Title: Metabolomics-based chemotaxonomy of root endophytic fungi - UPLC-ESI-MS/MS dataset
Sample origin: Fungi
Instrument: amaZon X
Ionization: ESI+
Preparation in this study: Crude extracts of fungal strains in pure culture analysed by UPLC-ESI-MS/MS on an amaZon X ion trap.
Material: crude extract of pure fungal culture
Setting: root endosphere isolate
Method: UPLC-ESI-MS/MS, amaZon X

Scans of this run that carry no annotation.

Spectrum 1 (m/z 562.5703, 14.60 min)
* 545.5229; I=38
* 542.5541; I=50
* 524.9786; I=36
* 518.2780; I=43
* 515.2557; I=40
* 499.1048; I=67
* 493.0976; I=100
* 480.9977; I=37
* 476.1884; I=61
* 474.8977; I=63
* 471.2092; I=38
* 425.8987; I=43
* 402.9279; I=60
* 364.9279; I=39
* 355.1779; I=41
* 310.1465; I=49
* 303.0217; I=51
* 302.0847; I=85
* 257.0844; I=48
* 236.8970; I=70
* 191.2094; I=34
* 184.8970; I=39

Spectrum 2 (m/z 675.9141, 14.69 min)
* 673.2096; I=5
* 658.4901; I=11
* 657.3682; I=43
* 656.5325; I=6
* 645.3819; I=14
* 629.3417; I=4
* 627.4281; I=6
* 617.2350; I=5
* 542.2401; I=31
* 542.0251; I=8
* 541.1904; I=83
* 519.0148; I=4
* 419.9851; I=15
* 418.9778; I=52
* 418.2260; I=4
* 417.0088; I=7
* 389.9023; I=12
* 388.9526; I=100
* 363.1156; I=5
* 284.9175; I=17
* 251.1156; I=5
* 230.8029; I=5

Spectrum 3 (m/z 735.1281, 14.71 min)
* 732.5323; I=5
* 731.5202; I=3
* 729.4954; I=3
* 655.3588; I=8
* 654.3288; I=39
* 654.0466; I=13
* 653.8016; I=4
* 653.3345; I=100
* 532.9985; I=6
* 520.2159; I=17
* 519.9012; I=4
* 519.2242; I=47
* 518.8635; I=3
* 517.2233; I=6
* 515.1481; I=3
* 502.2051; I=34
* 501.1896; I=88
* 500.7020; I=5
* 386.0670; I=4
* 385.1229; I=26
* 367.0562; I=3
* 277.0778; I=3

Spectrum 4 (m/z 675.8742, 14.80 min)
* 673.6003; I=17
* 657.3927; I=19
* 655.3881; I=15
* 631.5848; I=18
* 615.2549; I=14
* 613.2393; I=14
* 585.3638; I=18
* 555.1228; I=12
* 543.2158; I=14
* 542.3444; I=19
* 541.2194; I=100
* 531.1157; I=14
* 519.2021; I=14
* 499.2093; I=13
* 437.0786; I=17
* 425.1159; I=14
* 420.0402; I=23
* 418.9638; I=83
* 391.0128; I=22
* 388.9823; I=84
* 350.9594; I=19
* 217.8969; I=15

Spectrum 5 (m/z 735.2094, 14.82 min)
* 733.3657; I=13
* 732.6194; I=29
* 718.3968; I=11
* 689.4357; I=17
* 687.3970; I=14
* 684.3032; I=13
* 655.4752; I=17
* 654.3007; I=100
* 653.5045; I=13
* 653.2991; I=16
* 651.3884; I=11
* 521.1185; I=14
* 520.1793; I=22
* 519.1986; I=14
* 504.3030; I=17
* 502.1573; I=17
* 460.2718; I=11
* 435.1185; I=17
* 396.0532; I=13
* 386.0579; I=16
* 309.1077; I=16
* 285.9282; I=13

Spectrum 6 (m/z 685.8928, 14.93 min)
* 667.2903; I=65
* 665.4988; I=37
* 654.4739; I=73
* 641.2106; I=16
* 629.3654; I=25
* 627.4032; I=32
* 615.2154; I=23
* 611.6871; I=27
* 583.1783; I=17
* 571.4276; I=20
* 554.3029; I=35
* 515.2059; I=100
* 474.1155; I=43
* 473.1154; I=44
* 443.1149; I=21
* 405.1152; I=17
* 401.0842; I=25
* 389.0845; I=30
* 388.1158; I=26
* 371.0529; I=24
* 367.3969; I=28
* 266.0215; I=20

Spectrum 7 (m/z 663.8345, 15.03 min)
* 608.2615; I=31
* 607.3418; I=100
* 552.2289; I=38
* 551.2710; I=91
* 496.1719; I=18
* 495.1742; I=33

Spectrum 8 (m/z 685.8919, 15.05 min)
* 683.2091; I=12
* 682.4908; I=9
* 681.5784; I=14
* 681.3518; I=100
* 680.5528; I=7
* 674.9579; I=38
* 668.0873; I=27
* 667.6155; I=53
* 665.3351; I=34
* 640.1195; I=42
* 612.1797; I=31
* 601.8962; I=9
* 519.0223; I=24
* 514.1784; I=35
* 497.1461; I=12
* 494.3919; I=6
* 463.1454; I=11
* 438.2722; I=17
* 410.1468; I=41
* 356.8967; I=21
* 334.9904; I=19
* 291.1171; I=34

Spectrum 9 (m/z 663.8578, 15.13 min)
* 608.2592; I=28
* 607.3320; I=93
* 552.2138; I=33
* 551.2581; I=100
* 496.1599; I=22
* 495.1552; I=33

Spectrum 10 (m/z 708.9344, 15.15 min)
* 664.3627; I=31
* 663.4185; I=100
* 608.3751; I=15
* 607.3218; I=28
* 552.2221; I=6
* 551.2966; I=3

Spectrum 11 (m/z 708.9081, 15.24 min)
* 664.3999; I=43
* 663.4305; I=100
* 608.3577; I=22
* 607.3549; I=37
* 552.2296; I=3
* 551.2242; I=6

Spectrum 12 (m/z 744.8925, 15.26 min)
* 740.4921; I=4
* 724.1476; I=5
* 685.7093; I=3
* 676.2618; I=2
* 675.4729; I=2
* 665.4157; I=21
* 664.3895; I=60
* 663.4066; I=100
* 652.1226; I=3
* 609.0237; I=2
* 608.2964; I=10
* 607.2994; I=6
* 551.2475; I=2
* 254.9592; I=2

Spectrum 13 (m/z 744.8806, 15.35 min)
* 743.3652; I=3
* 742.3885; I=3
* 725.4064; I=9
* 665.4510; I=15
* 664.9284; I=6
* 664.4250; I=70
* 663.4441; I=100
* 656.5552; I=3
* 612.2410; I=3
* 610.4278; I=3
* 608.3611; I=9
* 608.1947; I=5
* 607.2362; I=9
* 574.2719; I=3
* 503.3033; I=8
* 463.0645; I=5
* 444.0215; I=3
* 440.2407; I=3
* 439.2717; I=3
* 427.9073; I=5
* 427.1475; I=4
* 403.0234; I=3

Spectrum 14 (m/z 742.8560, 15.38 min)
* 728.8663; I=4
* 723.1154; I=4
* 705.1783; I=3
* 704.5237; I=3
* 704.0532; I=5
* 692.8655; I=4
* 664.3955; I=62
* 663.4390; I=100
* 654.5219; I=4
* 653.4596; I=6
* 608.3152; I=6
* 607.8092; I=5
* 607.2992; I=49
* 602.2821; I=4
* 552.0990; I=4
* 551.2704; I=7
* 472.9917; I=4
* 470.9971; I=4
* 460.4593; I=4
* 445.0219; I=4
* 423.2008; I=5
* 258.9594; I=5

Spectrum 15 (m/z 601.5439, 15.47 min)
* 599.5515; I=7
* 599.3176; I=27
* 583.2706; I=6
* 583.0187; I=4
* 556.2120; I=6
* 546.2640; I=5
* 545.1991; I=9
* 540.0220; I=3
* 515.2715; I=3
* 475.1171; I=4
* 460.2661; I=8
* 459.1859; I=16
* 453.2484; I=5
* 431.2719; I=4
* 421.0218; I=4
* 415.0515; I=8
* 349.9892; I=13
* 349.0214; I=100
* 282.9698; I=4
* 233.0220; I=5
* 231.1478; I=4
* 177.0438; I=9

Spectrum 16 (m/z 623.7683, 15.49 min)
* 621.4863; I=24
* 606.3531; I=7
* 604.2766; I=9
* 580.2411; I=5
* 579.2013; I=12
* 547.3339; I=100
* 530.3676; I=5
* 529.3662; I=35
* 519.3254; I=91
* 477.2882; I=13
* 463.2715; I=19
* 447.1403; I=10
* 444.2100; I=6
* 438.1153; I=6
* 395.1374; I=8
* 385.2098; I=5
* 369.0797; I=11
* 367.1117; I=14
* 348.9244; I=7
* 282.9910; I=5
* 277.0401; I=38
* 271.0839; I=5

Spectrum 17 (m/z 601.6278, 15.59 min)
* 599.4911; I=19
* 584.4120; I=7
* 583.2800; I=16
* 582.4513; I=14
* 567.9286; I=6
* 546.2639; I=11
* 545.2678; I=14
* 542.5015; I=5
* 542.0569; I=10
* 532.3381; I=6
* 531.2089; I=9
* 517.1913; I=6
* 510.5862; I=8
* 471.2410; I=6
* 459.2368; I=10
* 447.2091; I=6
* 438.9601; I=7
* 415.1686; I=15
* 414.9309; I=13
* 349.9808; I=23
* 348.9807; I=100
* 295.1085; I=10

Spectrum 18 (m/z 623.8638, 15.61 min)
* 621.5665; I=10
* 621.4039; I=63
* 605.4336; I=13
* 579.3772; I=27
* 559.8680; I=17
* 559.3970; I=15
* 547.4012; I=44
* 547.1080; I=15
* 529.4359; I=36
* 519.3624; I=100
* 511.0846; I=11
* 481.1909; I=24
* 477.1071; I=15
* 463.2690; I=29
* 444.7722; I=12
* 381.0530; I=18
* 367.1349; I=71
* 356.8970; I=14
* 352.9594; I=22
* 313.2112; I=17
* 285.2405; I=13
* 276.9532; I=31

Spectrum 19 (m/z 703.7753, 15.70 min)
* 701.4779; I=28
* 687.4843; I=24
* 686.4365; I=23
* 685.3766; I=66
* 683.3972; I=12
* 656.1836; I=13
* 576.1790; I=11
* 570.3673; I=23
* 570.1099; I=12
* 569.2168; I=74
* 533.3409; I=19
* 523.2720; I=11
* 517.2375; I=18
* 503.1522; I=27
* 498.1471; I=28
* 437.0861; I=11
* 433.2405; I=18
* 420.0053; I=21
* 418.9937; I=54
* 388.9584; I=100
* 299.1157; I=18
* 286.0555; I=17

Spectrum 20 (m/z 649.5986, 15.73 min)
* 647.5049; I=100
* 631.2591; I=77
* 630.4281; I=47
* 629.8342; I=32
* 603.2515; I=94
* 591.3539; I=90
* 567.0562; I=63
* 479.1744; I=95
* 450.1466; I=33
* 448.9281; I=43
* 447.0538; I=39
* 445.1465; I=37
* 411.0844; I=38
* 393.3030; I=54
* 391.0599; I=69
* 367.2414; I=38
* 297.1555; I=88
* 274.9903; I=32
* 269.1164; I=53
* 255.1979; I=38
* 255.0233; I=44
* 241.2093; I=33

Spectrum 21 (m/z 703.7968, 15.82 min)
* 701.5636; I=100
* 686.5732; I=25
* 673.6286; I=17
* 669.2404; I=37
* 661.4282; I=23
* 656.2722; I=16
* 654.3971; I=18
* 626.8662; I=40
* 615.2446; I=17
* 611.3031; I=18
* 604.3970; I=22
* 584.4589; I=18
* 571.3045; I=27
* 562.3031; I=56
* 559.2123; I=25
* 543.7114; I=22
* 419.0013; I=29
* 388.8667; I=14
* 350.7094; I=19
* 346.1686; I=19
* 265.0013; I=24
* 231.9906; I=28

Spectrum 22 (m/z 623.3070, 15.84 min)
* 621.4174; I=100
* 604.1179; I=75
* 603.7480; I=23
* 603.3328; I=89
* 591.3867; I=33
* 559.9624; I=23
* 558.8967; I=35
* 549.1469; I=24
* 540.2719; I=30
* 519.2726; I=38
* 512.7717; I=21
* 507.3063; I=40
* 473.4294; I=22
* 463.2404; I=21
* 381.2094; I=28
* 373.0529; I=30
* 367.0758; I=29
* 311.1782; I=28
* 296.0532; I=31
* 292.1470; I=46
* 226.8655; I=27
* 224.8974; I=33

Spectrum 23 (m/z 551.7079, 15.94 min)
* 549.2720; I=90
* 535.3027; I=76
* 534.3967; I=33
* 533.1779; I=37
* 531.2997; I=88
* 507.2715; I=29
* 496.1197; I=36
* 485.3973; I=43
* 473.0848; I=55
* 470.2091; I=52
* 464.5217; I=30
* 463.2405; I=38
* 403.1780; I=48
* 381.1802; I=41
* 311.2410; I=80
* 299.0847; I=46
* 298.2459; I=100
* 279.9593; I=54
* 277.1470; I=36
* 275.0843; I=33
* 245.9906; I=61
* 227.1289; I=69

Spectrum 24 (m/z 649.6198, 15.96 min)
* 647.4960; I=100
* 632.3633; I=23
* 629.5876; I=24
* 605.2655; I=44
* 603.5649; I=50
* 601.5023; I=47
* 590.5535; I=18
* 589.4325; I=17
* 583.4594; I=30
* 575.2694; I=17
* 573.2722; I=27
* 565.3587; I=21
* 509.2718; I=23
* 499.2407; I=16
* 479.1158; I=24
* 475.2119; I=18
* 475.0612; I=30
* 380.7122; I=18
* 326.1465; I=20
* 304.8667; I=49
* 269.1599; I=22
* 255.1516; I=57

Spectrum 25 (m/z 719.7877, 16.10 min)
* 700.5112; I=20
* 684.2769; I=30
* 683.2717; I=12
* 674.3563; I=81
* 674.0529; I=31
* 673.3647; I=100
* 673.0316; I=43
* 672.3069; I=93
* 651.4604; I=17
* 650.5423; I=46
* 631.8361; I=25
* 577.4095; I=16
* 575.2115; I=22
* 545.3994; I=28
* 497.2098; I=13
* 495.1779; I=13
* 464.2715; I=13
* 435.0008; I=35
* 328.3653; I=16
* 282.2405; I=22
* 269.1204; I=13
* 214.8654; I=15

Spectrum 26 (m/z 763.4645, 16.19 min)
* 761.4908; I=10
* 735.4297; I=4
* 703.4903; I=4
* 683.4261; I=9
* 683.2155; I=4
* 682.4872; I=100
* 682.0406; I=13
* 681.6335; I=6
* 681.2985; I=9
* 681.0924; I=5
* 651.6158; I=5
* 606.1783; I=6
* 569.7405; I=7
* 561.1990; I=5
* 530.5532; I=9
* 508.1156; I=4
* 498.3035; I=10
* 482.0888; I=14
* 481.1783; I=4
* 480.2037; I=18
* 285.0840; I=5
* 283.0215; I=4

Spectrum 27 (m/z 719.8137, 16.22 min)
* 700.6159; I=27
* 691.6465; I=38
* 673.4027; I=100
* 672.3312; I=52
* 671.4611; I=43
* 658.3516; I=51
* 650.2104; I=32
* 645.3030; I=57
* 578.2242; I=38
* 519.1107; I=43
* 516.9594; I=33
* 504.0537; I=26
* 445.7080; I=36
* 440.9280; I=38
* 436.0217; I=53
* 419.0158; I=29
* 382.1781; I=43
* 371.0531; I=84
* 354.2715; I=32
* 293.8972; I=43
* 286.9605; I=37
* 283.1662; I=44

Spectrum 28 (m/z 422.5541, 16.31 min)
* 365.1150; I=2
* 364.1631; I=4
* 351.1282; I=7
* 350.0444; I=7
* 338.1316; I=3
* 337.1344; I=29
* 336.1127; I=100
* 323.2440; I=2
* 322.1411; I=7
* 296.1027; I=2
* 224.0191; I=2
* 149.1130; I=3
* 148.0331; I=10
* 134.0438; I=15

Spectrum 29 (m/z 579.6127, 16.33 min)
* 577.5388; I=35
* 577.2408; I=55
* 560.2340; I=100
* 559.8095; I=31
* 559.5216; I=37
* 535.4295; I=23
* 508.2095; I=31
* 498.0950; I=32
* 473.2448; I=24
* 465.2407; I=48
* 451.2094; I=35
* 449.1784; I=28
* 448.3346; I=28
* 419.1232; I=33
* 330.9281; I=22
* 322.9548; I=56
* 321.0534; I=30
* 319.1462; I=22
* 287.9590; I=22
* 278.9592; I=61
* 266.1791; I=22
* 235.9059; I=54

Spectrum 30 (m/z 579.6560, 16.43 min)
* 577.1870; I=80
* 561.1466; I=69
* 560.1371; I=75
* 544.9915; I=100
* 523.4279; I=67
* 511.0528; I=44
* 509.3970; I=46
* 487.2092; I=54
* 447.3306; I=86
* 406.9905; I=38
* 403.2092; I=70
* 382.2090; I=88
* 369.0854; I=78
* 339.0528; I=94
* 335.9587; I=35
* 326.0533; I=35
* 319.1461; I=43
* 264.9279; I=53
* 226.8748; I=48
* 213.0841; I=76
* 210.9277; I=36
* 184.8966; I=51

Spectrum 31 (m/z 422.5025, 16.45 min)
* 378.1526; I=4
* 351.0834; I=8
* 350.0909; I=7
* 338.2430; I=2
* 338.0487; I=3
* 337.1277; I=24
* 336.1066; I=100
* 323.0876; I=5
* 322.0446; I=7
* 296.1023; I=3
* 161.9864; I=4
* 148.0489; I=13
* 134.0494; I=9

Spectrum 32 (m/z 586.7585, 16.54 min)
* 531.2380; I=30
* 530.2581; I=100
* 475.1632; I=28
* 474.1669; I=81
* 371.0672; I=3

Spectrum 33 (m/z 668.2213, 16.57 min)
* 665.4658; I=3
* 639.3662; I=2
* 588.3749; I=18
* 588.0341; I=5
* 587.3422; I=100
* 586.3965; I=29
* 530.2691; I=2
* 283.1780; I=2
* 269.2137; I=3

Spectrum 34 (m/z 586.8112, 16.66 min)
* 570.2092; I=3
* 568.3658; I=8
* 567.1876; I=6
* 556.3032; I=3
* 551.0244; I=6
* 547.5420; I=4
* 539.3032; I=3
* 536.3344; I=4
* 531.2161; I=21
* 530.7344; I=3
* 530.2966; I=94
* 476.1780; I=5
* 475.1976; I=25
* 474.1599; I=100
* 418.9596; I=4
* 416.3032; I=6
* 401.1780; I=8
* 372.0449; I=4
* 371.0684; I=10
* 329.0219; I=5
* 281.0583; I=7
* 249.9595; I=3

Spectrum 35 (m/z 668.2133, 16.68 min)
* 649.4160; I=13
* 649.1295; I=21
* 626.3654; I=10
* 615.7092; I=26
* 600.5250; I=5
* 599.3239; I=10
* 589.3029; I=11
* 588.2880; I=23
* 587.3239; I=100
* 586.3437; I=7
* 583.7098; I=14
* 572.2719; I=16
* 552.4276; I=6
* 530.3976; I=7
* 513.1473; I=8
* 496.7712; I=6
* 432.9906; I=9
* 386.8966; I=13
* 340.7097; I=4
* 330.8959; I=4
* 282.9831; I=6
* 226.8968; I=15

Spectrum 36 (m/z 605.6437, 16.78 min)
* 603.2335; I=48
* 602.6105; I=9
* 588.3691; I=16
* 587.3343; I=20
* 586.8040; I=11
* 586.2107; I=20
* 574.3027; I=10
* 547.3655; I=16
* 545.1597; I=9
* 543.1266; I=13
* 523.2504; I=35
* 518.4887; I=16
* 517.2245; I=18
* 484.1952; I=48
* 483.2368; I=100
* 463.1469; I=10
* 435.1471; I=11
* 434.1156; I=9
* 433.0219; I=12
* 269.0793; I=10
* 255.0247; I=17
* 213.1779; I=12

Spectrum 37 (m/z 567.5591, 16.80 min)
* 551.1805; I=58
* 521.5218; I=72
* 508.3338; I=72
* 506.2424; I=49
* 496.4283; I=42
* 493.4282; I=83
* 437.3087; I=97
* 430.6790; I=69
* 429.2406; I=71
* 408.3963; I=58
* 370.8026; I=52
* 367.0839; I=69
* 342.2405; I=74
* 340.9905; I=100
* 336.9952; I=84
* 327.1155; I=53
* 302.1158; I=80
* 252.3051; I=40
* 218.9279; I=83
* 205.0217; I=61
* 189.0840; I=72
* 179.0214; I=53

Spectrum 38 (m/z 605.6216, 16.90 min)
* 603.4359; I=24
* 561.1165; I=26
* 546.6467; I=17
* 524.2205; I=17
* 523.2100; I=28
* 518.3466; I=62
* 517.3756; I=86
* 499.1783; I=17
* 484.2571; I=37
* 483.1700; I=89
* 475.2428; I=20
* 433.1388; I=39
* 417.0843; I=16
* 405.0535; I=16
* 377.0671; I=16
* 365.1179; I=17
* 279.0093; I=29
* 270.2029; I=38
* 269.1302; I=44
* 256.0486; I=18
* 255.0334; I=100
* 227.2444; I=18

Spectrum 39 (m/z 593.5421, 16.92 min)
* 591.3522; I=47
* 591.1158; I=69
* 575.3203; I=58
* 574.8341; I=40
* 574.2095; I=61
* 573.1783; I=29
* 547.3218; I=100
* 532.2408; I=23
* 507.3343; I=72
* 492.4283; I=35
* 488.2723; I=31
* 480.2112; I=79
* 478.2724; I=53
* 477.3658; I=24
* 461.0846; I=40
* 458.2476; I=44
* 393.2439; I=64
* 339.0844; I=45
* 323.2097; I=23
* 307.1470; I=86
* 265.1780; I=78
* 185.0530; I=42

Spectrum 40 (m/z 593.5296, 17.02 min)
* 578.0022; I=37
* 575.3973; I=57
* 556.1154; I=53
* 549.3667; I=29
* 523.0226; I=26
* 511.9914; I=34
* 509.0215; I=29
* 494.1469; I=100
* 461.0531; I=44
* 453.3344; I=47
* 437.0218; I=24
* 409.1157; I=25
* 404.9280; I=45
* 394.0546; I=32
* 392.9911; I=22
* 369.3033; I=30
* 354.9905; I=40
* 335.9912; I=88
* 327.0527; I=40
* 325.0519; I=22
* 311.8032; I=32
* 170.9591; I=54

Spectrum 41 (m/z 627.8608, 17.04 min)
* 625.3698; I=54
* 611.3345; I=21
* 610.4850; I=34
* 591.7410; I=27
* 586.2137; I=23
* 585.4106; I=100
* 579.4915; I=22
* 559.2845; I=35
* 557.2094; I=25
* 543.2542; I=34
* 541.2549; I=28
* 516.2129; I=25
* 513.2099; I=18
* 496.9282; I=19
* 400.0220; I=23
* 393.0848; I=17
* 390.9597; I=18
* 375.0495; I=36
* 352.1781; I=19
* 309.0365; I=21
* 307.0216; I=16
* 234.8968; I=23

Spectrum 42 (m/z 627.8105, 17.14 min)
* 625.2818; I=44
* 611.4636; I=15
* 608.5428; I=25
* 586.4578; I=52
* 585.5382; I=14
* 585.3718; I=44
* 546.2407; I=27
* 542.2714; I=18
* 541.4268; I=100
* 540.2545; I=38
* 514.3029; I=14
* 504.3346; I=19
* 497.2352; I=19
* 471.3032; I=20
* 413.1790; I=26
* 376.0227; I=20
* 375.0712; I=42
* 335.1468; I=27
* 307.0577; I=29
* 287.9842; I=19
* 234.8654; I=18
* 228.8970; I=16

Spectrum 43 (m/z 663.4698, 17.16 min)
* 646.4506; I=13
* 644.5679; I=10
* 643.6128; I=19
* 608.3538; I=35
* 607.2625; I=91
* 599.2720; I=19
* 582.3030; I=9
* 581.1494; I=20
* 579.5219; I=20
* 552.1561; I=36
* 551.1998; I=100
* 549.1705; I=27
* 496.0365; I=13
* 495.1254; I=34
* 489.2407; I=14
* 459.0530; I=22
* 437.1474; I=16
* 423.2406; I=9
* 353.9593; I=15
* 336.9119; I=12
* 335.9743; I=29
* 236.0218; I=10

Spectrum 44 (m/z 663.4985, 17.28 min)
* 647.0970; I=15
* 644.7161; I=11
* 644.4786; I=17
* 643.5838; I=29
* 625.3065; I=10
* 617.4507; I=11
* 608.3807; I=16
* 608.1384; I=19
* 607.3424; I=31
* 607.0485; I=34
* 552.2102; I=48
* 551.1854; I=100
* 550.2681; I=17
* 549.2321; I=25
* 523.1903; I=13
* 496.1960; I=51
* 495.1103; I=50
* 489.2009; I=26
* 445.8967; I=10
* 336.0417; I=22
* 242.0842; I=10
* 240.9906; I=18

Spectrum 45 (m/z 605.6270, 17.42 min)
* 603.4905; I=38
* 603.0298; I=29
* 588.6461; I=16
* 586.6453; I=22
* 585.6139; I=19
* 584.0537; I=73
* 564.5533; I=20
* 548.5847; I=33
* 546.7700; I=14
* 517.3716; I=79
* 476.1159; I=33
* 450.7143; I=100
* 442.0838; I=14
* 338.3970; I=48
* 337.9581; I=18
* 334.9279; I=22
* 330.2091; I=64
* 321.0530; I=90
* 298.2088; I=26
* 274.8657; I=57
* 255.1782; I=33
* 170.8337; I=19

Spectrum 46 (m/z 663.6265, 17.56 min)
* 653.9908; I=13
* 646.3968; I=4
* 644.2081; I=15
* 623.0872; I=8
* 618.2094; I=3
* 608.3591; I=7
* 607.9904; I=3
* 607.8704; I=4
* 607.3235; I=100
* 606.0858; I=8
* 590.0741; I=3
* 577.3029; I=7
* 570.9609; I=7
* 552.1881; I=12
* 551.1827; I=100
* 549.1904; I=7
* 496.0888; I=5
* 495.1767; I=47
* 490.3661; I=8
* 278.2714; I=4
* 235.9906; I=5
* 217.9908; I=6

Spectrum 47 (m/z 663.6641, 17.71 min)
* 646.3328; I=2
* 643.3345; I=4
* 608.4351; I=13
* 607.3323; I=68
* 552.2681; I=36
* 551.7483; I=6
* 551.2386; I=100
* 550.2849; I=5
* 549.3818; I=7
* 549.1755; I=16
* 523.3032; I=2
* 496.1084; I=18
* 495.0918; I=9
* 494.8344; I=7
* 494.2571; I=4
* 450.1160; I=3
* 363.1155; I=10
* 335.9072; I=7

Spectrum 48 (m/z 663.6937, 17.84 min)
* 659.3656; I=23
* 647.3537; I=7
* 641.7134; I=6
* 608.4371; I=7
* 608.2528; I=25
* 607.2858; I=100
* 552.2726; I=26
* 551.2067; I=88
* 550.8485; I=5
* 549.4317; I=8
* 549.1182; I=6
* 534.7408; I=7
* 496.1800; I=4
* 496.0269; I=9
* 495.1552; I=38
* 491.3654; I=6
* 489.2097; I=6
* 434.9597; I=4
* 365.0241; I=8
* 334.0047; I=12
* 311.0217; I=5
* 299.0527; I=4

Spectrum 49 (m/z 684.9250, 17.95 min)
* 668.5043; I=4
* 668.3337; I=3
* 667.6151; I=41
* 666.6492; I=100
* 649.5214; I=2
* 648.5725; I=5
* 640.5218; I=4
* 456.1779; I=2
* 444.1783; I=3
* 283.2415; I=2
* 282.2882; I=2
* 282.1542; I=13
* 265.2403; I=4
